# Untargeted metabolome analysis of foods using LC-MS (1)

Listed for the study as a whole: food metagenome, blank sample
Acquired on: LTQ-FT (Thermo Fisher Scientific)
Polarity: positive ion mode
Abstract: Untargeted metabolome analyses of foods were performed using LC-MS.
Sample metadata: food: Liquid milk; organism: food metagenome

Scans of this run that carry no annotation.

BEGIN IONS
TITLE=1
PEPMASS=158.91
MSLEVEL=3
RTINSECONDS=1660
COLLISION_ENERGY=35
117.894 7
114.853 44
96.885 100
END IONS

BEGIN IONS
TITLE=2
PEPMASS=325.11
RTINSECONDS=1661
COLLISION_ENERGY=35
319.065 8
313.059 4
292.821 4
288.902 5
269.171 100
268.185 52
258.242 4
213.123 4
212.112 4
END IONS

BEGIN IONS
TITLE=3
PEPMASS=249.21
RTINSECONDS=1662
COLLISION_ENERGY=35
232.136 2
230.946 23
226.127 3
203.123 8
193.084 2
190.825 2
174.824 10
173.004 100
114.951 26
END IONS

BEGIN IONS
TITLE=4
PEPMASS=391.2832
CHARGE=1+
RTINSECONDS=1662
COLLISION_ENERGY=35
385.778 28
371.348 16
357.196 5
356.004 2
345.985 5
337.388 4
317.012 7
301.938 3
279.956 28
279.196 40
270.913 5
260.304 8
251.081 8
167.923 13
149.931 57
149.082 100
END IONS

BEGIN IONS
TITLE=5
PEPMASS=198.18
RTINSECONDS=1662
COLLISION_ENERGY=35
181.144 48
180.019 72
162.857 65
128.035 33
125.036 20
121.056 70
114.067 37
111.063 33
106.996 65
99.974 19
97.002 100
94.949 34
93.032 18
82.901 84
80.967 45
78.967 27
68.941 26
66.933 23
END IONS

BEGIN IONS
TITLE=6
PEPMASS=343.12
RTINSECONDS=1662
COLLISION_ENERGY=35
325.232 70
324.394 90
307.215 15
298.902 100
282.927 19
269.218 70
180.980 46
END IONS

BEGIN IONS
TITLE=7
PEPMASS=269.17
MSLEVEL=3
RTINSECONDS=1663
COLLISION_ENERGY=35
253.066 7
213.177 100
212.113 22
185.089 3
END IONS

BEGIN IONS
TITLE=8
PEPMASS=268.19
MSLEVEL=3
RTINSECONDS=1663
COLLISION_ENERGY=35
252.215 11
212.009 100
184.225 4
END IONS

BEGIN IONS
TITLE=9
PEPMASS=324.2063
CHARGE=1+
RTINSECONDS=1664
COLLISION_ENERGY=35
268.222 100
212.026 4
END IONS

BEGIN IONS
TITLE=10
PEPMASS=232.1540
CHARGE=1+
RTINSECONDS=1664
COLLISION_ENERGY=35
190.957 5
173.066 100
84.930 39
END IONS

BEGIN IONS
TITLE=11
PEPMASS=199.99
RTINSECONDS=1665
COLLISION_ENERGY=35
181.963 3
158.915 100
END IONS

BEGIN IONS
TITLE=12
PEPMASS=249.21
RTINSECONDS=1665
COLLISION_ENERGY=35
230.985 14
220.914 2
209.123 5
203.122 3
189.111 3
177.071 2
174.937 7
173.000 100
133.032 2
116.861 5
116.000 3
114.891 23
END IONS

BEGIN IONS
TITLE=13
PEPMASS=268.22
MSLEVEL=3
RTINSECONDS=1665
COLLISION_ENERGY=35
252.190 5
212.054 100
END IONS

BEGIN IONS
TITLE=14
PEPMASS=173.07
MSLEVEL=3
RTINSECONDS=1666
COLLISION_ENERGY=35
170.505 6
154.722 6
84.914 100
70.964 4
END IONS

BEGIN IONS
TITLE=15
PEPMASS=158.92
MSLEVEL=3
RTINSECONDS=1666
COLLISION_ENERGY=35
117.960 7
114.785 38
96.814 100
END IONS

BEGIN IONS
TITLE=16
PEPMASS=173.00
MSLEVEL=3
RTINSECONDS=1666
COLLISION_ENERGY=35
116.549 100
114.454 24
59.011 61
END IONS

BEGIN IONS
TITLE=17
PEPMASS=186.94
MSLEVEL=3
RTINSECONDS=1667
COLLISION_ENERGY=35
171.907 3
169.110 8
163.848 5
159.225 7
157.008 6
145.870 100
142.821 55
134.297 3
124.778 29
114.887 24
96.838 25
END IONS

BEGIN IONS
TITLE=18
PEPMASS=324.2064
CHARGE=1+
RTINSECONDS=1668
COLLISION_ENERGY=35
269.346 2
268.228 100
212.175 4
END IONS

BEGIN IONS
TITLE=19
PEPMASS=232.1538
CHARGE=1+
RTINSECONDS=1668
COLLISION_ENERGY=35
214.065 2
190.996 6
173.043 100
84.932 38
END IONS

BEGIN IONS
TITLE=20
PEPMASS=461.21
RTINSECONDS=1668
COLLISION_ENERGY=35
450.081 28
446.766 47
425.271 4
391.310 6
331.132 4
269.888 4
244.905 6
242.070 100
END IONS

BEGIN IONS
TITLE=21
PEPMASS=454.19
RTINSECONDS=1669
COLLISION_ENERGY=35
436.823 8
436.041 10
414.837 11
413.884 14
407.774 15
394.305 4
364.256 11
334.077 25
204.169 100
END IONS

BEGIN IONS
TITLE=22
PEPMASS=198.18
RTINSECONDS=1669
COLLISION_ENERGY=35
180.072 47
169.949 20
163.003 96
156.856 59
155.909 6
135.115 13
128.009 10
121.065 21
114.027 42
106.971 42
101.938 31
100.003 41
98.946 18
96.959 100
94.989 34
83.046 47
71.930 14
END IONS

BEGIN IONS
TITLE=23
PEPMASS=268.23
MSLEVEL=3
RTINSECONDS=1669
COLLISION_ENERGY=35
252.120 7
212.063 100
END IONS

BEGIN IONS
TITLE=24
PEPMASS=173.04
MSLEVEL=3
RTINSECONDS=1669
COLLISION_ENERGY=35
154.748 10
84.863 100
70.879 6
END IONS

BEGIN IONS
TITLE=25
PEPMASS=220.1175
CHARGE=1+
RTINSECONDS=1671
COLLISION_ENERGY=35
202.115 100
183.994 26
174.037 5
115.939 4
89.918 25
END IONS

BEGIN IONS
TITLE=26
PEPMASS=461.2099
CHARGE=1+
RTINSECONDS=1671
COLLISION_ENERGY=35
454.709 4
448.477 2
446.998 14
444.282 3
443.441 12
350.306 5
331.357 4
313.334 3
244.852 4
242.169 100
END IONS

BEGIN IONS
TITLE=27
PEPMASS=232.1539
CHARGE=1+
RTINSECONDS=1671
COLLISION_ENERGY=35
223.273 6
214.203 4
209.040 2
191.058 3
173.041 100
154.952 2
84.870 34
END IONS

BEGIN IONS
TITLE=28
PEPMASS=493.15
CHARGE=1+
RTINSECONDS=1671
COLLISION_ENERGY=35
475.154 100
457.179 45
426.859 2
404.132 3
385.946 2
363.296 37
345.082 46
315.357 2
END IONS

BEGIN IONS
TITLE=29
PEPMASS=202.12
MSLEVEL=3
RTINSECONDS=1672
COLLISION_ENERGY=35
184.094 100
174.060 15
166.077 6
141.901 9
124.125 4
115.943 14
99.958 4
97.905 2
END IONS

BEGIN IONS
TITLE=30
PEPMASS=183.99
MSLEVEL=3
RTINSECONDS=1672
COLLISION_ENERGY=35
166.063 55
156.088 12
141.828 100
123.898 25
111.883 6
95.050 6
85.930 7
84.951 2
72.981 3
END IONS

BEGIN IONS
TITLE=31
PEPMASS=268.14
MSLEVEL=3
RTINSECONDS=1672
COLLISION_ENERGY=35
252.170 6
212.138 100
END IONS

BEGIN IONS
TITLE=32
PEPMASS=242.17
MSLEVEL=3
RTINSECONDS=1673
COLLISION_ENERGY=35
224.209 100
168.008 8
152.921 70
112.083 20
END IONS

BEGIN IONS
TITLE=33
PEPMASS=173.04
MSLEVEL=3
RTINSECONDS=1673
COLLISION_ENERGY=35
84.884 100
END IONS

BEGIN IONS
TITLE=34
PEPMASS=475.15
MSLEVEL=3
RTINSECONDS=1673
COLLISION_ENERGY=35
457.193 97
439.286 9
386.225 8
384.964 3
345.050 100
256.114 6
END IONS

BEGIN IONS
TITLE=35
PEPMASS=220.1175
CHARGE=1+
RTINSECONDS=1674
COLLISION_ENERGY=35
202.139 100
184.078 27
174.127 4
115.964 4
89.862 21
END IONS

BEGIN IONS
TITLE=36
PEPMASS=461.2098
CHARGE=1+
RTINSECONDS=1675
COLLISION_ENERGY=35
443.218 18
419.929 2
373.215 4
372.456 3
330.903 5
242.164 100
224.215 6
END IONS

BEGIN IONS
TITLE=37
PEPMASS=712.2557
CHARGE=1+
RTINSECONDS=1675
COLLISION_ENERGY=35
614.482 53
582.035 32
518.688 100
493.579 37
475.367 44
END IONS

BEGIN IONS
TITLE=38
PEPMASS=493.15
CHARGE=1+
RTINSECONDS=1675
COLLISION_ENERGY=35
475.191 100
474.316 10
457.076 62
404.192 6
403.277 7
386.169 4
363.241 37
362.144 14
345.135 45
344.212 6
END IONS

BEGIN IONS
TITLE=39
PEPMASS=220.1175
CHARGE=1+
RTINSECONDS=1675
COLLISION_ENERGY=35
203.020 100
185.025 31
90.989 8
89.949 19
END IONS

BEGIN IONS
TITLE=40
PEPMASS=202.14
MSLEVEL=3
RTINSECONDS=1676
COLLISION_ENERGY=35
184.097 100
174.030 16
166.041 6
156.170 3
141.989 11
123.901 7
115.993 19
99.817 4
97.908 3
END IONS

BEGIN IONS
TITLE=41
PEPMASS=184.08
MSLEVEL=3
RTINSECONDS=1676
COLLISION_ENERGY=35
165.999 34
155.988 13
141.838 100
123.989 38
86.004 6
84.987 2
END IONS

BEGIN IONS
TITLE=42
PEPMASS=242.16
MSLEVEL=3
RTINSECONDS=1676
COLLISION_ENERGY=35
224.161 100
152.859 49
140.147 10
111.875 17
END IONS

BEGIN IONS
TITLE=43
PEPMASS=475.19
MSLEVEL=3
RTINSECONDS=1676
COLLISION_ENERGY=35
457.257 100
386.173 14
355.162 5
345.188 35
327.288 9
256.038 4
END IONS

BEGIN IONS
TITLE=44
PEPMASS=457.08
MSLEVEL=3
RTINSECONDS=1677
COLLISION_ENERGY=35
439.229 100
427.193 88
401.009 8
383.035 10
355.293 9
354.015 3
345.346 4
327.779 5
285.056 3
255.931 4
228.150 3
202.085 55
184.046 3
END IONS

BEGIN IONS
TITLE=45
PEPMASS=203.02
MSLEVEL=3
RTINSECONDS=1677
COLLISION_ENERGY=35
185.082 100
175.077 8
174.363 2
166.909 7
157.023 3
143.030 16
125.027 4
117.019 3
116.008 12
87.906 2
END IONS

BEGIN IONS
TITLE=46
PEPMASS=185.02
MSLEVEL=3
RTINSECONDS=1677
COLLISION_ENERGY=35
166.992 45
157.100 19
155.931 2
142.921 100
141.848 61
125.065 32
123.976 20
95.038 8
87.194 7
83.994 4
END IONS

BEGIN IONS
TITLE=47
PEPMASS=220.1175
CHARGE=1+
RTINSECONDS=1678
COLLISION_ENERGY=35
202.046 100
184.102 25
174.081 4
115.962 4
89.972 21
END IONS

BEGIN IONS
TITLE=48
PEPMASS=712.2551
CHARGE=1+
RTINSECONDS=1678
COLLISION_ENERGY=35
613.513 65
609.302 36
608.528 47
554.726 100
462.345 20
END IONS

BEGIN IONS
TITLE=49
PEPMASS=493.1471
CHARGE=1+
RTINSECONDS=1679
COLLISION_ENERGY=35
475.177 100
457.267 39
404.248 5
403.218 3
386.095 3
363.122 40
362.273 9
345.051 52
END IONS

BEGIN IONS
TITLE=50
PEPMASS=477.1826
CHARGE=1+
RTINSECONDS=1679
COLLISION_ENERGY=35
467.711 5
459.289 100
447.369 6
441.253 7
423.041 5
411.168 3
388.467 3
347.153 51
343.407 6
329.210 2
275.791 2
258.125 60
END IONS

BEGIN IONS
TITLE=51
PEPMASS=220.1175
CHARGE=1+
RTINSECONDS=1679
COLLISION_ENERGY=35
203.035 100
202.099 4
185.112 22
175.160 3
90.960 11
89.957 12
END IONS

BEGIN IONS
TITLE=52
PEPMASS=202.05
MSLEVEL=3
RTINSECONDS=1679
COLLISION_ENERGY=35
183.983 100
174.078 18
166.049 6
156.101 4
141.917 9
124.138 2
115.931 16
99.883 3
END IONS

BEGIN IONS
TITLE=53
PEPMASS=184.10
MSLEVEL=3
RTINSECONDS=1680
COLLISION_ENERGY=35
166.049 39
156.155 11
141.871 100
123.962 22
95.029 3
85.928 3
72.877 2
END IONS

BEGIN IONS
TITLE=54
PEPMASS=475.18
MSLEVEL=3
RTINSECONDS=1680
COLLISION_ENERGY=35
457.171 100
385.919 5
345.144 78
327.082 5
256.241 4
END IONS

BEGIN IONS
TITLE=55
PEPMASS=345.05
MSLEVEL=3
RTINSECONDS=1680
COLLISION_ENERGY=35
328.538 4
326.949 66
285.029 7
273.978 7
256.033 100
152.707 2
133.113 5
END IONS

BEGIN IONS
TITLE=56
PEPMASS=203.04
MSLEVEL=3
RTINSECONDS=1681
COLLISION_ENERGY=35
185.098 100
175.083 12
174.102 3
167.049 7
143.031 9
141.975 4
125.111 5
116.913 7
115.916 5
100.191 2
END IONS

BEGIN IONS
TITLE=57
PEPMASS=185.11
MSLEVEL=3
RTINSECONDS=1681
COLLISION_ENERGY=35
167.083 32
157.036 7
142.823 100
125.096 36
124.255 12
96.019 4
95.091 3
86.156 6
END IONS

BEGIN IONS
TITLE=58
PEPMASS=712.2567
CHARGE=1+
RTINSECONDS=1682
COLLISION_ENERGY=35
687.626 22
685.898 37
623.724 11
614.147 28
602.142 100
541.195 77
493.303 52
411.940 16
302.797 8
END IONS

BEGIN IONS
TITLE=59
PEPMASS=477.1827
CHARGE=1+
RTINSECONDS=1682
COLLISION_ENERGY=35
459.178 100
441.249 13
411.254 7
388.061 18
361.255 3
347.048 57
258.161 53
218.014 4
END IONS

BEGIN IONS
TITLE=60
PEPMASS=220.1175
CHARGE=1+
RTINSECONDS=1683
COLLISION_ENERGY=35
202.999 100
184.958 28
175.063 4
116.015 3
90.996 8
89.906 13
END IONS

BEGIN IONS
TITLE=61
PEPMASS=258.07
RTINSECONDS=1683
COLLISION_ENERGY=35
240.118 100
222.132 40
216.935 27
213.260 12
211.835 11
200.074 50
168.916 31
128.113 47
END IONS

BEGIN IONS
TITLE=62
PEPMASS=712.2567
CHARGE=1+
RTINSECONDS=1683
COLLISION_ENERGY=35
615.243 100
577.444 67
193.320 61
END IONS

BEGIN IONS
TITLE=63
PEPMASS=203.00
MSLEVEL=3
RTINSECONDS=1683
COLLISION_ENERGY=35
185.075 100
175.034 12
156.807 3
142.968 9
142.269 4
125.169 2
116.959 10
115.798 6
END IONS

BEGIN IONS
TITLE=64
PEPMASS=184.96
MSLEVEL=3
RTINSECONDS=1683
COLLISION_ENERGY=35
166.951 58
157.051 10
142.925 100
141.793 28
124.980 30
124.055 12
99.972 6
87.190 2
84.994 2
73.876 2
END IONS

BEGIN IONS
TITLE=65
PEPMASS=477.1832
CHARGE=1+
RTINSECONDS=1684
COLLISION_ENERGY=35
468.687 3
459.267 100
441.042 10
438.466 5
429.277 6
411.366 5
388.168 14
385.153 3
347.138 57
329.192 4
275.735 3
258.087 58
END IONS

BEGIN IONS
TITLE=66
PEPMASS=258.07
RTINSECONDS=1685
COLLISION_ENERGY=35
241.176 7
240.049 100
227.237 25
223.152 4
216.969 54
213.102 10
200.966 8
199.846 38
197.085 6
169.109 15
163.807 3
153.002 3
137.170 4
136.148 4
127.850 41
107.085 4
END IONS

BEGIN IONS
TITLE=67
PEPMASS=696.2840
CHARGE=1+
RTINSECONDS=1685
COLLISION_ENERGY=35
635.767 19
629.532 100
554.949 31
477.381 27
END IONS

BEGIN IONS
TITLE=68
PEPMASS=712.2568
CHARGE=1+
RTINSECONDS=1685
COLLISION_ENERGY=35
682.890 7
629.874 10
615.162 100
602.527 31
555.942 12
521.060 6
344.093 16
END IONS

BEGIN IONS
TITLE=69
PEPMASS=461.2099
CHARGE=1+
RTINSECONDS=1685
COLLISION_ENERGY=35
445.160 14
444.476 10
443.788 33
429.651 15
423.911 2
415.196 5
374.028 2
333.263 10
313.078 3
243.182 66
242.111 100
200.980 6
END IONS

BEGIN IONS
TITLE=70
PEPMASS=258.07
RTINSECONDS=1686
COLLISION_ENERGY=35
240.239 80
239.128 14
226.913 15
217.143 19
210.193 44
199.838 98
195.142 17
178.120 23
169.073 37
127.874 100
END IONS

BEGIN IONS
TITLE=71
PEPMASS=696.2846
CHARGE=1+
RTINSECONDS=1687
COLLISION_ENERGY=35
678.052 100
477.542 47
476.830 20
END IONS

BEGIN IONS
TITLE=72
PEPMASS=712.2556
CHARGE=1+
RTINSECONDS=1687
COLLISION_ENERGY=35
616.477 100
455.629 19
END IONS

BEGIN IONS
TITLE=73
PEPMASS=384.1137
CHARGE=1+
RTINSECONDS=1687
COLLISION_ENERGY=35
252.086 100
END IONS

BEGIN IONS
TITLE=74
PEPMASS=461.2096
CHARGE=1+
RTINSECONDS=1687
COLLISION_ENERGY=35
444.262 17
418.215 8
413.010 17
395.798 2
374.138 3
346.065 3
333.246 6
332.213 16
313.137 5
243.183 100
242.272 53
223.883 9
END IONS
